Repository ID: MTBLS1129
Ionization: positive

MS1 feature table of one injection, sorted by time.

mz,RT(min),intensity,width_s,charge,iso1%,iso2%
237.074,0.06,4.4e3,9,-,-,-
220.169,0.14,4.6e3,4,-,-,-
220.026,0.21,5.8e3,10,-,-,-
232.930,0.22,5.6e3,5,-,-,-
218.154,0.24,1.6e4,3,1,14,-
231.910,0.24,4.8e3,13,-,-,-
141.000,0.26,8.0e3,16,-,-,-
139.988,0.26,1.8e4,2,-,-,-
98.961,0.26,4.6e3,2,-,-,-
295.122,0.27,2.0e4,2,1,11,62
305.149,0.27,1.1e4,2,1,11,-
259.143,0.27,7.8e3,2,1,10,33
203.223,0.28,7.1e4,2,1,10,-
265.146,0.28,1.2e4,2,-,-,-
129.139,0.29,2.5e4,3,1,8,-
146.164,0.29,1.2e4,3,1,13,-
267.146,0.29,5.5e3,2,-,-,-
112.112,0.29,1.7e4,3,1,7,-
307.155,0.29,5.1e3,1,1,20,-
215.224,0.30,1.2e4,2,1,13,-
187.057,0.30,2.5e4,2,1,17,15
273.955,0.30,1.5e4,3,-,-,-
168.025,0.30,6.6e3,2,-,-,-
145.008,0.30,6.2e3,3,-,-,-
300.075,0.30,5.7e3,2,-,-,-
186.036,0.30,4.5e3,2,-,-,-
123.040,0.31,5.2e4,2,1,15,12
151.036,0.31,2.8e4,2,1,17,14
257.979,0.31,2.3e4,2,-,-,-
82.014,0.31,2.1e4,2,-,-,-
239.969,0.31,1.9e4,2,-,-,-
169.046,0.31,1.8e4,1,-,-,-
301.038,0.31,1.6e4,1,-,-,-
198.941,0.31,1.6e4,2,1,19,-
146.029,0.31,1.4e4,2,-,-,-
255.942,0.31,1.4e4,1,-,-,-
262.010,0.31,1.0e4,2,-,-,-
126.102,0.31,9.8e3,2,-,-,-
171.150,0.31,8.9e3,3,1,10,-
95.059,0.31,8.3e3,2,-,-,-
323.094,0.31,8.2e3,2,1,27,-
126.998,0.31,7.8e3,2,-,-,-
168.566,0.31,6.9e3,2,-,-,-
216.953,0.31,6.8e3,2,-,-,-
341.104,0.31,6.1e3,1,-,-,-
159.560,0.31,4.8e3,2,-,-,-
275.987,0.31,4.7e3,2,-,-,-
223.990,0.31,4.5e4,1,-,-,-
109.076,0.31,1.0e4,2,-,-,-
73.532,0.31,4.9e3,2,-,-,-
147.113,0.32,4.4e4,1,-,-,-
84.080,0.32,1.8e4,1,-,-,-
191.077,0.32,3.6e4,1,-,-,-
304.897,0.32,3.0e4,1,-,-,-
420.972,0.32,2.7e4,1,-,-,-
236.907,0.32,1.1e4,1,-,-,-
436.948,0.32,1.1e4,1,-,-,-
556.949,0.32,1.0e4,1,-,-,-
188.175,0.32,9.4e3,2,-,-,-
189.162,0.32,8.7e3,2,-,-,-
321.037,0.32,7.3e3,1,-,-,-
572.925,0.32,6.2e3,1,-,-,-
359.003,0.33,6.7e4,1,-,-,-
320.872,0.33,5.0e4,1,1,7,20
374.978,0.33,4.6e4,1,-,-,-
336.845,0.33,3.6e4,1,-,-,-
343.029,0.33,3.4e4,1,-,-,-
594.918,0.33,2.5e4,1,-,-,-
578.942,0.33,2.4e4,1,-,-,-
291.016,0.33,1.5e4,1,-,-,-
472.824,0.33,1.1e4,1,-,-,-
494.981,0.33,1.1e4,1,-,-,-
174.939,0.33,1.1e4,2,-,-,-
456.848,0.33,1.0e4,1,1,15,-
376.974,0.33,7.9e3,1,-,-,-
361.002,0.33,7.4e3,1,-,-,-
338.845,0.33,6.9e3,1,-,-,-
540.812,0.33,6.7e3,1,-,-,-
200.041,0.33,6.5e3,2,-,-,-
646.930,0.33,5.7e3,1,-,-,-
388.858,0.33,4.9e3,1,-,-,-
608.798,0.33,4.6e3,1,-,-,-
510.789,0.33,7.6e4,1,-,-,-
235.059,0.33,7.1e4,2,-,-,-
208.886,0.33,3.8e4,1,-,-,-
562.803,0.33,3.6e4,1,-,-,-
442.802,0.33,3.5e4,1,-,-,-
394.878,0.33,3.3e4,1,-,-,-
216.017,0.33,3.2e4,1,-,-,-
342.863,0.33,2.8e4,1,-,-,-
462.866,0.33,2.8e4,2,-,-,-
496.814,0.33,2.8e4,1,-,-,-
358.836,0.33,2.7e4,1,-,-,-
578.780,0.33,2.6e4,1,-,-,-
512.787,0.33,2.4e4,1,-,-,-
526.762,0.33,2.3e4,1,-,-,-
630.790,0.33,2.2e4,1,-,-,-
292.849,0.33,2.1e4,1,-,-,-
428.825,0.33,1.9e4,1,-,-,-
124.922,0.33,1.8e4,1,-,-,-
662.740,0.33,1.4e4,1,-,-,-
387.008,0.33,1.4e4,1,-,-,-
730.728,0.33,1.3e4,1,-,-,-
614.817,0.33,1.3e4,1,-,-,-
402.982,0.33,1.1e4,1,-,-,-
594.751,0.33,1.0e4,1,-,-,-
444.798,0.33,1.0e4,1,-,-,-
219.083,0.33,9.9e3,2,-,-,-
326.890,0.33,8.3e3,1,-,-,-
360.837,0.33,7.1e3,1,-,-,-
239.921,0.34,6.1e4,1,-,-,-
197.101,0.34,4.7e3,2,-,-,-
201.936,0.34,6.9e4,2,-,-,-
212.853,0.34,2.3e4,1,-,-,-
196.878,0.34,1.9e4,2,-,-,-
213.076,0.34,1.5e4,2,-,-,-
291.978,0.34,1.3e4,1,-,-,-
203.933,0.34,1.2e4,1,-,-,-
214.851,0.34,4.8e3,1,-,-,-
222.031,0.35,7.3e4,2,-,-,-
364.909,0.35,2.2e4,2,-,-,-
399.146,0.35,2.2e4,2,-,-,-
180.904,0.35,6.2e3,1,-,-,-
459.040,0.35,4.6e3,1,-,-,-
280.095,0.35,6.4e4,2,-,-,-
203.054,0.35,5.3e4,1,-,-,-
156.077,0.35,3.1e4,2,-,-,-
348.934,0.35,2.4e4,2,1,9,-
110.071,0.35,2.3e4,1,-,-,-
206.057,0.35,2.1e4,2,-,-,-
158.093,0.35,2.0e4,1,-,-,-
374.100,0.35,1.7e4,2,-,-,-
332.959,0.35,1.6e4,2,-,-,-
185.960,0.35,1.6e4,2,-,-,-
137.071,0.35,1.3e4,2,-,-,-
169.985,0.35,1.1e4,2,-,-,-
369.030,0.35,6.3e3,1,-,-,-
321.895,0.35,5.8e3,2,-,-,-
169.059,0.35,5.6e3,2,-,-,-
305.920,0.35,5.3e3,2,-,-,-
326.979,0.35,4.8e3,1,-,-,-
152.032,0.35,4.4e3,2,-,-,-
291.133,0.36,2.5e4,1,-,-,-
147.076,0.36,1.6e4,2,-,-,-
430.007,0.36,7.9e3,1,-,-,-
467.970,0.36,5.7e3,1,-,-,-
125.000,0.36,5.1e3,1,-,-,-
320.976,0.36,4.4e3,3,-,-,-
148.060,0.36,5.5e4,2,1,5,-
527.075,0.36,4.1e4,2,-,-,-
511.103,0.36,4.1e4,2,1,18,-
159.076,0.36,2.9e4,2,1,5,-
84.044,0.36,2.4e4,2,-,-,-
298.996,0.36,9.2e3,2,-,-,-
549.058,0.36,8.8e3,2,-,-,-
253.011,0.36,7.5e3,2,-,-,-
102.055,0.36,7.2e3,1,-,-,-
204.997,0.36,4.4e3,2,-,-,-
565.034,0.36,4.3e3,2,-,-,-
126.022,0.37,1.3e4,2,-,-,-
114.066,0.37,1.1e4,2,-,-,-
340.022,0.37,6.8e3,2,-,-,-
261.104,0.37,1.6e4,2,-,-,-
269.234,0.37,6.7e3,2,-,-,-
203.152,0.38,4.4e4,2,-,-,-
146.117,0.38,4.0e4,2,-,-,-
427.099,0.38,3.5e4,2,1,14,12
90.055,0.38,3.0e4,2,-,-,-
171.151,0.38,2.9e4,2,1,10,-
332.096,0.38,2.1e4,2,-,-,-
274.093,0.38,1.8e4,3,-,-,-
465.056,0.38,1.5e4,2,-,-,-
292.108,0.38,1.0e4,2,-,-,-
260.053,0.38,1.0e4,2,-,-,-
449.081,0.38,6.9e3,2,-,-,-
262.103,0.38,5.5e3,2,-,-,-
310.116,0.38,4.5e3,2,-,-,-
705.192,0.38,6.5e4,2,1,19,10
134.119,0.38,6.5e4,2,1,6,-
116.071,0.38,6.3e4,2,1,5,-
689.220,0.38,5.1e4,2,1,19,5
543.139,0.38,2.7e4,2,1,18,9
244.082,0.38,2.3e4,1,-,-,-
527.164,0.38,2.2e4,2,1,17,-
264.121,0.38,1.4e4,2,-,-,-
260.057,0.38,1.0e4,3,-,-,-
228.978,0.38,9.5e3,1,-,-,-
257.236,0.38,9.5e3,1,-,-,-
138.055,0.38,8.8e3,2,-,-,-
102.091,0.38,7.5e3,1,-,-,-
346.045,0.38,6.9e3,3,-,-,-
269.237,0.38,6.9e3,2,-,-,-
348.072,0.39,5.0e4,2,1,10,-
263.018,0.39,2.7e4,3,-,-,-
144.101,0.39,2.1e4,2,-,-,-
517.265,0.39,2.1e4,1,1,22,-
230.097,0.39,1.8e4,2,-,-,-
867.246,0.39,1.5e4,2,1,27,-
851.274,0.39,1.5e4,2,-,-,-
112.050,0.39,1.1e4,2,-,-,-
447.171,0.39,1.0e4,1,1,25,-
186.107,0.39,1.0e4,1,-,-,-
324.057,0.39,9.5e3,3,-,-,-
362.015,0.39,8.8e3,3,-,-,-
314.086,0.39,6.7e3,2,-,-,-
343.213,0.39,5.8e3,2,-,-,-
160.134,0.40,7.4e4,1,1,7,-
136.062,0.40,7.4e4,2,-,-,-
188.128,0.40,1.3e4,2,1,21,-
176.038,0.40,1.1e4,2,-,-,-
330.061,0.40,8.1e3,2,-,-,-
371.118,0.40,6.4e3,3,-,-,-
499.122,0.40,6.3e3,1,-,-,-
360.226,0.40,5.7e3,2,-,-,-
234.908,0.40,4.8e3,4,-,-,-
192.161,0.40,1.0e4,2,-,-,-
246.093,0.40,9.8e3,2,-,-,-
139.050,0.40,6.9e3,2,-,-,-
275.936,0.41,7.3e3,3,-,-,-
316.996,0.41,4.9e3,7,-,-,-
296.068,0.42,2.1e4,4,1,8,-
203.052,0.42,1.0e4,5,-,-,-
270.952,0.42,5.8e3,5,-,-,-
223.965,0.42,4.9e3,10,-,-,-
179.991,0.42,5.1e3,10,-,-,-
261.057,0.42,4.4e3,2,-,-,-
218.983,0.43,1.3e4,8,-,-,-
193.931,0.43,9.0e3,8,-,-,-
161.981,0.43,8.4e3,8,-,-,-
204.998,0.43,7.1e3,6,-,-,-
136.932,0.43,2.7e4,9,-,-,-
218.151,0.44,4.9e3,4,-,-,-
218.154,0.45,4.7e3,7,-,-,-
195.969,0.45,2.0e4,9,-,-,-
169.037,0.45,6.1e3,5,-,-,-
309.096,0.49,7.4e3,5,-,-,-
346.045,0.49,7.2e3,3,-,-,-
159.969,0.51,5.1e3,5,-,-,-
128.951,0.51,1.4e4,8,-,-,-
156.042,0.51,5.2e3,6,-,-,-
123.040,0.51,4.6e3,6,-,-,-
110.009,0.52,1.7e4,7,-,-,-
279.096,0.52,6.0e4,3,-,-,-
88.954,0.52,2.3e4,2,-,-,-
141.001,0.52,1.5e4,3,-,-,-
77.039,0.52,1.4e4,2,-,-,-
88.023,0.52,1.0e4,1,-,-,-
280.095,0.52,8.6e3,3,-,-,-
136.062,0.53,4.0e4,3,-,-,-
160.134,0.53,1.0e4,2,-,-,-
202.038,0.53,7.8e3,2,-,-,-
167.013,0.53,5.4e3,8,-,-,-
118.087,0.53,5.4e3,1,-,-,-
196.986,0.54,1.4e4,2,-,-,-
434.119,0.54,9.6e3,3,2,33,-
527.160,0.54,8.0e3,3,1,18,-
259.137,0.54,6.6e3,2,-,-,-
348.070,0.54,3.9e4,2,-,-,-
139.051,0.54,1.6e4,2,-,-,-
515.144,0.54,8.0e3,2,2,42,-
112.051,0.54,7.4e3,2,-,-,-
527.152,0.54,6.6e3,2,-,-,-
210.020,0.54,6.4e3,2,-,-,-
361.185,0.54,5.3e3,2,-,-,-
371.114,0.54,5.1e3,1,-,-,-
258.110,0.54,5.1e3,5,-,-,-
324.060,0.54,4.6e3,3,-,-,-
277.032,0.55,1.3e4,3,-,-,-
364.066,0.55,7.1e3,2,-,-,-
192.159,0.55,6.9e3,2,-,-,-
124.041,0.55,5.5e3,1,-,-,-
201.007,0.55,3.0e4,2,-,-,-
152.003,0.55,2.6e4,3,1,5,-
226.961,0.55,2.5e4,3,-,-,-
110.976,0.55,2.0e4,3,-,-,-
136.024,0.55,1.5e4,2,-,-,-
119.020,0.55,1.2e4,1,-,-,-
173.013,0.55,6.4e3,2,-,-,-
260.047,0.55,5.5e3,2,-,-,-
206.033,0.55,4.4e3,3,-,-,-
261.061,0.56,6.9e4,3,-,-,-
237.027,0.56,3.1e4,2,-,-,-
110.013,0.56,2.9e4,2,-,-,-
188.024,0.56,2.3e4,3,-,-,-
170.014,0.56,2.2e4,3,-,-,-
297.014,0.56,1.3e4,2,-,-,-
203.043,0.56,1.2e4,2,-,-,-
252.988,0.56,9.3e3,2,-,-,-
278.051,0.56,8.4e3,2,-,-,-
154.035,0.56,6.6e3,3,-,-,-
315.025,0.56,5.4e3,2,-,-,-
316.992,0.56,5.2e3,3,-,-,-
113.964,0.56,2.8e4,176,1,7,4
346.997,0.56,1.3e4,3,-,-,-
393.001,0.56,5.3e3,3,-,-,-
158.504,0.56,4.7e3,3,-,-,-
134.119,0.57,3.0e4,2,-,-,-
302.969,0.57,7.1e3,4,-,-,-
158.506,0.57,4.5e3,3,-,-,-
362.009,0.57,4.6e3,5,-,-,-
96.045,0.57,4.5e3,2,-,-,-
133.033,0.58,6.6e4,3,-,-,-
150.059,0.58,2.9e4,3,1,6,-
265.023,0.59,2.2e4,5,-,-,-
324.046,0.59,5.1e3,2,-,-,-
346.040,0.59,6.6e4,3,-,-,-
179.048,0.59,5.2e4,3,-,-,-
330.071,0.59,2.6e4,3,-,-,-
173.523,0.59,1.7e4,3,-,-,-
233.059,0.59,1.5e4,3,-,-,-
444.009,0.59,1.3e4,3,-,-,-
308.409,0.59,7.8e3,2,-,-,-
291.063,0.59,6.4e3,3,-,-,-
290.079,0.59,4.7e3,3,-,-,-
482.076,0.60,2.4e4,2,1,16,7
328.535,0.60,1.7e4,2,2,31,-
222.007,0.60,7.7e3,3,-,-,-
160.030,0.60,7.6e3,3,-,-,-
653.122,0.60,6.8e3,2,-,-,-
347.038,0.60,6.8e3,2,-,-,-
260.516,0.60,4.8e3,3,-,-,-
137.320,0.60,6.4e4,3,-,-,-
110.036,0.60,2.8e4,2,-,-,-
205.021,0.60,2.0e4,3,1,20,-
193.003,0.60,1.8e4,4,-,-,-
357.036,0.60,1.6e4,2,1,18,-
374.025,0.60,1.2e4,3,1,16,-
409.001,0.60,1.1e4,3,-,-,-
295.064,0.60,9.4e3,3,-,-,-
311.030,0.60,8.7e3,2,1,13,-
320.548,0.60,4.5e3,2,-,-,-
237.989,0.61,1.7e4,4,-,-,-
374.029,0.61,1.2e4,3,-,-,-
117.520,0.61,8.7e3,3,-,-,-
236.970,0.61,7.4e3,2,-,-,-
108.515,0.61,6.6e3,3,-,-,-
120.019,0.61,6.4e3,3,-,-,-
258.946,0.63,5.5e3,6,-,-,-
229.155,0.64,6.2e3,4,-,-,-
261.057,0.65,4.9e4,7,-,-,-
279.096,0.66,5.4e3,6,-,-,-
282.119,0.67,1.3e4,3,1,13,-
247.041,0.67,6.0e3,5,-,-,-
136.014,0.68,2.0e4,3,-,-,-
278.024,0.68,4.9e3,3,-,-,-
250.025,0.68,4.9e3,3,-,-,-
236.995,0.69,3.3e4,3,-,-,-
348.069,0.70,3.1e4,4,1,11,2
255.006,0.70,6.4e3,3,-,-,-
290.135,0.70,5.9e3,3,-,-,-
241.156,0.71,4.3e3,5,1,18,-
128.951,0.73,1.6e4,205,-,-,-
141.960,0.75,2.5e4,77,-,-,-
248.149,0.75,4.5e3,6,-,-,-
202.180,0.77,6.1e4,5,1,11,1
160.987,0.77,8.0e3,16,-,-,-
118.123,0.77,5.6e3,14,-,-,-
203.034,0.79,5.6e3,10,-,-,-
181.025,0.83,4.8e3,4,-,-,-
203.008,0.84,7.7e3,3,-,-,-
347.037,0.84,5.2e3,6,-,-,-
152.056,0.84,1.7e4,8,-,-,-
346.019,0.84,5.4e3,3,-,-,-
192.009,0.84,4.4e3,6,-,-,-
329.029,0.85,4.3e4,6,1,12,2
113.035,0.85,1.5e4,6,-,-,-
162.530,0.85,9.3e3,6,2,12,-
313.052,0.85,7.1e3,6,1,28,-
171.535,0.85,1.3e4,6,-,-,-
267.059,0.86,6.7e4,4,1,9,-
464.097,0.86,4.8e3,3,1,19,-
121.064,0.86,6.1e3,4,-,-,-
266.033,0.87,2.6e4,4,-,-,-
317.997,0.87,6.0e3,4,1,13,-
147.044,0.87,6.3e4,4,1,9,1
95.049,0.87,2.4e4,4,1,7,-
91.054,0.87,2.2e4,4,1,7,-
283.024,0.87,8.0e3,5,-,-,-
204.063,0.87,6.8e3,4,-,-,-
118.065,0.88,7.3e3,3,-,-,-
401.099,0.88,4.4e3,3,-,-,-
322.076,0.92,1.2e4,5,-,-,-
360.025,0.92,1.1e4,5,1,13,-
189.521,0.92,8.0e3,6,2,15,-
230.187,0.92,7.1e3,7,1,15,-
132.102,0.93,1.4e4,3,1,9,-
86.097,0.93,1.3e4,3,-,-,-
344.057,0.93,1.1e4,6,-,-,-
180.517,0.93,7.4e3,6,-,-,-
279.092,0.94,7.2e3,24,-,-,-
215.092,0.97,6.6e3,135,-,-,-
118.123,0.97,4.8e3,6,-,-,-
233.115,0.98,5.8e3,2,-,-,-
176.038,0.98,1.9e4,3,-,-,-
233.046,1.00,5.6e3,3,-,-,-
132.102,1.01,4.9e4,3,1,7,-
216.056,1.01,4.5e4,4,1,7,-
86.097,1.01,2.1e4,3,1,6,-
347.149,1.01,1.0e4,3,1,18,-
319.152,1.01,7.2e3,2,-,-,-
